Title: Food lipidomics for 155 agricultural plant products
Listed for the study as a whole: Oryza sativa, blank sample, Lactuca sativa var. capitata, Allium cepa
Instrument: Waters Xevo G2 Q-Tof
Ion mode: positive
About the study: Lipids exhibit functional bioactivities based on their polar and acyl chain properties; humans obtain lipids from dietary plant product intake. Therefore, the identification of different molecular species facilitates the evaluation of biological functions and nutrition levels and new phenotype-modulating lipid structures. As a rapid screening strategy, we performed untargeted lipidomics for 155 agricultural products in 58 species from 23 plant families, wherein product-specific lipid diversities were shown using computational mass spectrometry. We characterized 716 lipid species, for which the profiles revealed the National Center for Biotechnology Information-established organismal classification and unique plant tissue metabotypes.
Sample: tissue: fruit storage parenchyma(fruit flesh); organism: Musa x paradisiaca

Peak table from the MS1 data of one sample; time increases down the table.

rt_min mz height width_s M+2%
0.80 213.1817 3.0e2 1 -
0.80 190.9589 1.0e3 5 -
0.80 269.2029 6.9e2 2 -
0.80 169.1326 3.1e2 3 -
0.80 194.1217 2.9e2 3 -
0.80 149.0219 3.8e2 2 -
0.80 197.0440 3.0e2 2 -
0.81 199.1655 4.0e2 2 -
0.81 269.1994 5.3e2 4 -
0.82 244.2673 3.3e2 2 -
0.83 288.2900 9.1e2 3 -
0.83 182.9861 6.6e2 6 -
0.84 244.2572 6.7e2 2 -
0.84 135.1119 4.7e2 2 -
0.84 295.2232 3.2e2 3 -
0.85 197.0031 7.5e2 8 -
0.85 188.9586 7.3e2 4 -
0.85 275.2004 3.5e2 6 -
0.85 149.0262 2.8e2 3 -
0.86 391.2871 3.0e2 1 -
0.86 167.1084 2.8e2 1 -
0.86 199.1727 2.8e2 4 -
0.86 269.2130 3.5e2 2 -
0.87 295.1917 2.9e2 2 -
0.87 244.2696 3.0e2 3 -
0.88 183.1488 2.9e2 2 -
0.89 155.9739 5.0e2 3 -
0.89 188.9565 9.8e2 4 -
0.89 153.1304 3.0e2 3 -
0.89 135.1205 3.4e2 2 -
0.90 277.2162 5.3e2 4 -
0.90 230.2495 3.3e2 2 -
0.91 171.1507 1.0e3 3 -
0.92 144.9875 5.4e2 2 -
0.92 251.1850 4.1e2 2 -
0.92 209.1934 2.7e2 2 -
0.93 196.9998 7.5e2 3 -
0.94 275.2034 6.9e2 2 -
0.94 295.2277 4.1e2 4 -
0.94 209.1878 5.8e2 2 -
